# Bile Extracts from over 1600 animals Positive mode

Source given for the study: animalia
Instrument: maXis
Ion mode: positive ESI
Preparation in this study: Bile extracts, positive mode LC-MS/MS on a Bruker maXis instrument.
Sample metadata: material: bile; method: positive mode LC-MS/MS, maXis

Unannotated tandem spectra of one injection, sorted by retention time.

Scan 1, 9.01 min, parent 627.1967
627.197	999
301.142	403
226.955	95
302.148	56
625.173	56
349.048	39
158.966	30
624.623	30
340.357	29
301.075	24
624.155	22
200.956	22
624.208	19
625.227	19
312.298	18
216.924	17
350.048	17
311.283	17
625.606	16
168.154	15
558.493	15
218.922	14

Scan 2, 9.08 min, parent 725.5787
301.141	999
302.145	177
447.432	172
448.423	57
303.147	39
184.894	35

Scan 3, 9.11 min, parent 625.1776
625.173	999
622.030	632
301.140	284
623.033	255
623.169	149
216.922	95
540.008	90
393.970	60
226.955	58
477.990	57
158.968	54
475.997	49
415.972	44
621.920	43
413.975	41
301.094	36
349.074	36
455.991	36
218.927	35
557.993	31
302.133	31
351.949	31

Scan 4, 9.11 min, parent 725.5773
301.141	999
447.422	196
302.144	151
448.427	60
226.952	38
216.922	33
184.895	32

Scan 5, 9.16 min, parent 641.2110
641.210	999
200.953	80
639.164	45
158.969	43
242.938	36
184.886	35
226.943	33
639.402	29
175.046	26
638.202	23
301.219	22
223.065	22
419.361	22
216.929	21
270.954	21
186.097	21
262.173	20
301.138	20
317.150	20
177.036	19
240.102	18

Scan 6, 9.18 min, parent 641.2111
641.206	999
639.194	156
639.126	102
639.497	91
638.177	90
213.122	71
216.926	66
226.958	63
301.138	61
158.974	57
639.464	54
200.956	51
174.948	46
252.882	44
355.074	43
153.107	41
302.145	41

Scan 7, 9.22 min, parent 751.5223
425.444	999
426.445	372
186.226	120
214.250	97
427.456	53
226.952	48

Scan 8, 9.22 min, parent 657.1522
657.152	999
655.176	106
184.889	68
655.224	68
654.213	57
247.064	47
655.461	47
226.947	44
358.073	39
655.502	38
158.966	34
227.138	34
654.160	33
359.026	32
225.987	31
654.489	30
216.921	27
244.976	26
248.216	26

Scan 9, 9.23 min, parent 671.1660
671.166	999
669.204	21
669.154	15
356.062	9
299.063	9
225.050	9
223.067	8
355.062	7
669.500	7
226.958	6
255.072	5
285.002	5
158.965	5
224.067	5

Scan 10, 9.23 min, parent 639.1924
639.190	999
637.181	350
226.949	62
158.970	61
200.953	55
637.035	36
301.137	35
311.254	34
125.100	26
199.203	23
176.068	23
511.072	23
365.137	22
583.938	22
213.138	21
636.152	21

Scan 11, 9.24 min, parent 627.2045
301.140	999
625.176	642
302.146	126
349.055	107
226.955	73
216.922	71
302.120	67
218.926	61
200.959	55
158.963	55
304.163	53
625.063	44
302.085	37
340.362	36
559.423	36
350.070	32
624.602	31

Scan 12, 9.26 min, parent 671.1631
671.165	999
629.368	177
349.048	67
630.369	66
669.183	44
669.157	40
299.065	37
669.232	31
226.956	29
135.002	29
631.383	29
285.005	28
283.033	28
301.137	27
301.071	25
225.048	23
355.059	23
300.062	21
668.215	21
544.099	20
356.062	19
617.037	18

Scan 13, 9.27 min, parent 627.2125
301.141	999
625.176	442
302.142	194
349.062	185
226.956	156
301.097	121
158.969	100
216.922	88
218.923	52
624.029	50
200.952	49
299.195	43
342.167	43
177.103	41
350.061	35
625.086	34
176.066	34
136.006	31

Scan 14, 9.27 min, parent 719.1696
719.171	999
691.138	49
692.117	45
693.156	43
693.129	34
226.955	28
717.427	25
497.283	24
243.945	23
360.023	22
717.107	22
498.278	21
692.069	20
431.089	19
158.970	19
717.196	19
362.031	17
167.051	17
320.848	14
200.955	14
716.210	13
694.151	13

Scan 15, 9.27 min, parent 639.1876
639.188	999
637.177	263
226.949	88
200.953	81
158.968	63
227.954	43
301.195	38
301.149	32
637.070	29
137.039	29
300.076	29
600.123	29
507.945	28
164.931	27
218.929	27
230.051	26

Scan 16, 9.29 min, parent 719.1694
719.171	999
158.968	110
226.956	82
691.129	60
692.137	55
717.208	51
717.148	47
693.127	46
244.960	45
497.289	44
320.865	41
380.951	41
200.966	40
439.466	38
717.296	38
716.177	37
252.874	36
227.950	35
609.295	31
200.924	31
244.984	30
415.041	30

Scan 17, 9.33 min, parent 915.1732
915.177	999
200.957	61
226.950	49
299.060	36
355.076	29
225.039	29
224.065	26
239.098	25
356.072	25
223.068	24
404.916	24
216.919	23
856.204	23
169.061	22
294.945	21
301.061	20
855.182	20
429.050	19
357.059	19
243.948	17
360.047	17
415.039	17

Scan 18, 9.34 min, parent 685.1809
685.180	999
225.047	20
683.119	17
299.060	17
216.928	16
683.153	15
226.936	11
357.060	11
158.966	11
226.959	10
355.068	9
301.064	9
683.255	9
682.166	8
560.501	8
627.140	8
413.350	7
285.009	7
226.043	7
252.888	6
561.458	6
360.021	6

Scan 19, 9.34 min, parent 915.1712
915.179	999
226.950	113
200.939	56
355.068	46
301.058	45
359.038	39
184.892	38
299.064	35
158.969	34
301.138	32
357.065	30
223.063	30
356.075	25
578.792	23
430.073	23
226.040	23
404.873	22
441.270	22
302.043	22
216.919	21
437.894	21
117.068	21

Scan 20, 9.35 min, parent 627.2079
301.140	999
560.500	335
302.142	290
158.968	254
625.169	177
216.925	169
226.947	169
349.061	161
561.501	119
350.057	65
302.089	64
352.792	59
317.170	57
625.046	56
301.059	55
135.009	51
299.187	50
218.915	48
200.959	43
625.006	43
624.033	42
182.887	41

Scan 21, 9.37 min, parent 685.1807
685.181	999
560.506	56
226.954	52
216.925	28
223.061	27
561.496	23
299.064	21
301.061	20
285.007	19
355.080	18
683.227	17
683.157	17
218.923	16
227.041	12
356.066	12
342.878	12
245.086	11
361.026	11
371.097	11
683.461	10
286.995	10
373.074	10

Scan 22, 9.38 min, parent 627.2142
560.500	999
301.142	922
561.500	321
302.141	251
226.952	187
349.065	170
158.968	169
216.926	131
625.172	127
200.961	96
218.918	72
350.060	63
562.391	58
355.077	56
561.404	51
624.012	46
319.137	44
311.286	42
237.087	41
294.951	39
625.454	38
299.166	37

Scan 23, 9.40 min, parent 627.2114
301.139	999
560.497	429
226.952	337
302.150	232
349.062	183
561.518	179
216.926	125
158.966	118
200.943	81
625.179	73
560.410	72
200.959	65
561.443	62
218.922	51
216.885	47
560.357	44
625.616	44
561.375	43
223.061	42
625.125	38
299.065	35
350.062	35

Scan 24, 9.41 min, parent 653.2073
653.206	999
651.193	390
226.948	229
243.929	83
158.968	80
135.008	53
651.493	52
316.144	45
216.923	45
244.928	44
320.962	44
583.416	43
176.071	42
149.026	41
200.954	40
244.967	40
610.411	38
482.242	37

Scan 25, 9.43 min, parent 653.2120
653.205	999
651.189	311
587.465	114
200.956	85
588.453	78
226.954	51
226.916	43
587.358	43
216.931	42
345.147	39
315.019	37
174.007	36
158.959	34

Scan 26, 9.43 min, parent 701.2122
701.213	999
226.951	514
225.045	195
184.077	189
699.174	156
158.968	153
698.183	148
200.954	131
699.253	110
362.922	92
561.439	82
357.053	67
425.423	63
168.057	60
117.052	58
367.933	56
421.228	56
362.988	53
563.460	53
698.143	53
361.272	52

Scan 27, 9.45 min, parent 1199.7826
1199.781	999
1197.758	41
352.873	17
284.909	15
730.298	14

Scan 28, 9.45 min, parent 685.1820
685.183	999
683.165	290
683.525	64
226.950	62
158.967	51
682.216	48
200.954	36
359.024	36
683.035	35
682.164	31
682.887	30
682.991	25
285.011	24

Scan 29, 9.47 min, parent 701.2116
701.206	999
699.197	899
226.954	699
158.970	409
355.073	299
299.069	173
699.090	153
698.210	136
359.027	125
294.936	81
357.056	80
341.012	79
561.507	73
227.966	68
99.084	67
362.915	65
698.578	60
312.285	57
284.767	55
300.013	55
200.958	54
304.049	54

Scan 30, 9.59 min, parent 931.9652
453.474	999
479.492	985
480.494	347
454.478	308
475.458	136
268.299	113
476.457	92
186.224	55
455.485	48
481.492	44
479.374	31

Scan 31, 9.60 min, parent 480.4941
268.301	999
186.224	635
480.497	280
269.305	239
187.225	79

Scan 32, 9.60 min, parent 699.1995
699.199	999
226.952	506
158.967	186
200.958	94
697.175	57
697.224	50
216.925	48
639.499	37
294.934	35
239.114	32
659.133	32
190.926	31
299.033	31
645.357	31
200.926	31
222.975	29
657.411	29
359.022	28
475.413	27
362.936	26
475.463	25
206.881	25

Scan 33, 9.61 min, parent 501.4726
501.471	999
158.967	481
226.958	332
252.876	102
184.892	76
227.957	72
453.482	56
186.221	54
162.948	53
228.959	44
320.874	42

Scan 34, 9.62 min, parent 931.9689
453.476	999
479.492	865
480.492	275
454.479	245
268.302	100
226.953	96
475.462	82
455.482	74
476.459	73
186.220	72
481.489	61
216.926	45
453.348	41
480.423	35
354.890	30

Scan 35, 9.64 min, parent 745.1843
745.185	999
200.954	167
226.956	96
135.008	53
158.966	53
336.929	51
270.975	50
743.182	50
200.931	36
225.046	22
218.923	20
743.100	17
226.917	16
355.066	15
742.274	14
300.069	14
741.217	13
216.918	13
406.917	12
177.010	12
150.935	12
292.244	11

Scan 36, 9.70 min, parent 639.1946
639.192	999
200.955	84
226.957	53
158.965	47
301.145	41
135.010	33
301.077	30
501.478	29
301.040	25
299.059	21
543.116	20
302.142	19
283.047	18
544.105	17
268.956	17
300.039	17
571.026	17
270.983	16
338.869	15
417.020	14
587.292	14
158.941	14

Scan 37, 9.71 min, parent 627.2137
301.140	999
226.953	287
216.925	257
158.970	196
302.139	171
349.062	152
218.924	145
350.060	112
625.184	102
562.450	93
200.951	80
624.629	80
135.006	62
563.456	55
406.943	51
229.115	51
625.309	48
263.214	48
340.351	48

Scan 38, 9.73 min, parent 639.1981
639.191	999
200.954	136
226.954	100
158.967	82
176.062	51
200.933	44
301.145	39
96.924	33
228.948	32
368.987	32
299.075	31
346.939	30
134.988	29
300.064	28
172.047	28

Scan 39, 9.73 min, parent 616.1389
616.140	999
241.096	106
357.065	105
301.061	90
358.063	77
239.092	74
356.069	66
240.089	58
287.002	57
167.060	51
359.067	51
302.061	46
299.062	42
285.017	38
419.996	37
169.057	37
286.012	36
300.060	36
288.004	35
303.063	31
216.923	31
305.018	31

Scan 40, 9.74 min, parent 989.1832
989.198	999
226.955	359
158.966	87
447.902	74
665.511	70
223.063	66
216.922	65
294.946	62
300.058	58
430.909	55
406.944	45
379.913	45
218.929	43
135.012	42
336.921	41
301.142	40
338.932	39
930.169	39
226.917	38
666.545	37
420.892	37
362.920	35

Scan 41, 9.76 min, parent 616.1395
616.141	999
357.069	123
167.061	112
240.097	110
239.095	110
358.070	101
355.070	93
300.064	84
301.065	83
299.060	83
241.097	76
287.004	73
169.056	72
158.968	67
421.993	66
216.926	61
168.058	58
356.076	54
288.009	50
226.963	50
286.005	46
304.025	46

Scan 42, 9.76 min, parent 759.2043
759.200	999
226.955	153
216.922	61
691.515	45
691.482	38
757.181	36
352.897	35
757.237	34
692.544	34
223.062	33
158.965	32
299.062	31
420.882	31
218.925	27
356.082	26
200.956	25
689.445	23
362.932	22
245.068	18
226.902	16
359.028	16
535.159	16

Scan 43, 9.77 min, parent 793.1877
793.189	999
226.954	269
158.964	92
200.957	81
216.927	73
628.548	54
453.481	50
791.133	43
767.180	40
766.151	37
454.470	33
337.105	33
217.925	32
120.969	30
270.980	30
294.944	29
218.911	28
768.137	27
260.948	27
589.473	27
359.027	26
352.903	25

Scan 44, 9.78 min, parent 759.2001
759.200	999
226.953	306
691.533	132
216.930	99
692.520	84
420.889	75
158.973	73
356.077	60
693.521	58
535.164	56
200.955	52
422.893	51
223.060	45
218.928	43
691.482	42
352.898	41
262.945	40
159.972	40
362.899	39
757.221	38
552.307	38
696.356	38

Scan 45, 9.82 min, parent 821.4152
685.435	999
686.439	460
687.443	119
158.969	43
685.274	41
818.254	31

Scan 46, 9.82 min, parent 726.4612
685.434	999
686.437	436
687.441	109

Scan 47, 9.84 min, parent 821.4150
685.437	999
686.442	392
158.964	171
226.953	151
687.436	136
819.261	124
818.258	115
615.498	63
615.453	58
685.302	54
216.922	47
819.200	47
218.919	36
817.273	34

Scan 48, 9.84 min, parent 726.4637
685.435	999
686.440	447
687.443	104

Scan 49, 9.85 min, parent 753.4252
685.441	999
615.498	553
686.439	350
226.957	163
616.500	154
687.452	132
216.919	108
158.975	68
685.295	63
687.399	62
301.141	62
751.190	58
359.012	57
617.439	55
355.070	53
616.436	53
663.453	53
275.097	48
144.095	47
302.142	46
218.928	43
301.096	42

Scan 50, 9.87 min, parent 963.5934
685.435	999
686.435	450
301.138	350
226.953	282
299.180	186
352.896	118
685.335	85
216.926	84
687.425	71
685.275	63
299.124	62
686.344	58
158.971	58
362.935	48
726.434	46
135.009	46
430.915	46
227.962	45
300.189	45
420.890	40
352.836	38
824.660	38

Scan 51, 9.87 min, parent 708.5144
641.509	999
495.266	510
551.324	332
642.497	295
607.389	241
496.268	178
226.951	158
200.953	156
608.390	153
664.453	144
663.454	116
439.185	106
184.075	104
200.925	77
643.480	71
552.334	69
201.957	68
440.216	60
497.268	59
552.280	58
609.370	56
158.978	56

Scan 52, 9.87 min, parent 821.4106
685.436	999
686.435	513
226.952	310
158.967	214
687.438	175
615.486	171
818.252	167
216.914	145
819.157	124
819.276	86
362.928	85
163.004	75
688.442	73
299.045	72
135.004	66
352.877	65
685.249	64
156.150	63
200.955	63
294.932	60
817.282	60
157.175	58

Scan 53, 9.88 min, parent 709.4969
641.511	999
642.511	479
551.323	331
495.251	292
607.384	273
200.953	228
643.527	226
663.441	174
496.277	159
439.198	136
226.954	123
325.192	100
497.263	91
552.313	89
707.162	87
608.377	83
336.923	81
664.474	77
642.447	72
643.458	66
327.227	64
551.174	61

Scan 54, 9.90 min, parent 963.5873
685.434	999
226.951	589
686.442	582
301.139	459
299.185	166
687.411	136
352.890	127
422.882	120
216.923	112
158.973	110
302.146	109
686.359	102
362.928	96
960.085	93
420.882	83
299.119	81
430.928	77
488.881	74
354.886	73
226.908	71
703.481	66
255.909	55

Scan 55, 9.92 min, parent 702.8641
226.954	999
158.967	376
294.940	113
700.246	76
362.910	49
701.250	49
699.210	48
298.031	39

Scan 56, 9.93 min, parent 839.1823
226.954	999
839.182	644
362.928	288
158.971	135
430.917	114
294.938	83
227.955	55
243.939	51
685.451	47
216.926	45
363.935	42
836.702	41
685.372	41
301.144	35
357.062	34
356.074	33
336.910	31
177.101	30

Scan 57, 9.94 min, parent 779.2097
779.211	999
641.506	441
642.510	238
200.956	168
641.433	165
184.079	106
226.954	106
158.971	83
777.197	58
301.134	57
776.229	57
775.207	55
226.933	54
776.168	54
361.030	53
300.060	48
777.138	47
362.920	47
299.066	46
135.010	44
777.292	44
495.274	44

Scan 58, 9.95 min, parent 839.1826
839.176	999
226.953	621
362.925	175
430.907	92
216.927	85
158.966	78
294.942	72
299.069	57
355.067	47
226.902	41
356.070	39
641.501	39
297.080	36
223.043	35
224.071	34
357.067	34
429.082	33
498.902	32
358.066	30
175.037	28
359.003	26
285.000	25

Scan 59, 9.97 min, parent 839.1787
839.179	999
226.953	292
362.934	77
356.071	63
430.912	59
158.966	45
355.074	44
357.055	38
355.054	36
294.938	36
285.007	27
359.030	25
373.087	22
300.058	20
358.070	20
216.927	19
224.062	19
223.065	18
301.075	17
431.087	17
299.058	15
178.121	15

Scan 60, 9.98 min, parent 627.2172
301.137	999
226.955	545
216.924	305
218.924	188
349.052	187
135.006	98
350.066	86
340.365	86
158.960	84
216.898	80
200.957	77
302.138	74
426.001	65
625.648	63
624.533	62
561.517	59
308.867	56
301.040	55
208.978	53
624.615	53
301.080	52
492.045	52

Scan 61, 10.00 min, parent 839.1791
839.177	999
226.953	79
355.070	33
362.923	31
357.070	24
356.073	22
299.064	21
430.913	16
224.068	14
285.009	14
223.064	13
373.089	11
225.054	10
300.054	10
158.970	10
294.942	10
359.017	9
361.025	9
360.039	9
301.061	9
371.091	8
302.045	8

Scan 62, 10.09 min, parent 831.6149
301.143	999
226.950	277
299.064	223
553.458	212
355.069	210
302.145	162
554.462	119
359.034	95
158.968	92
223.062	82
371.083	70
555.457	66
216.922	63
352.893	62
200.956	62
285.019	61
218.919	59
373.084	51
553.386	51
422.872	51
284.924	42
693.511	42

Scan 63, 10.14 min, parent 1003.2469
1003.244	999
226.952	89
355.065	52
299.064	38
362.938	32
356.079	29
300.063	25
357.068	23
294.939	21
359.030	19
216.924	18
432.093	18
239.103	17
371.097	16
223.062	15
228.962	15
429.081	15
360.012	15
361.020	14
430.917	14
431.087	14
447.101	13
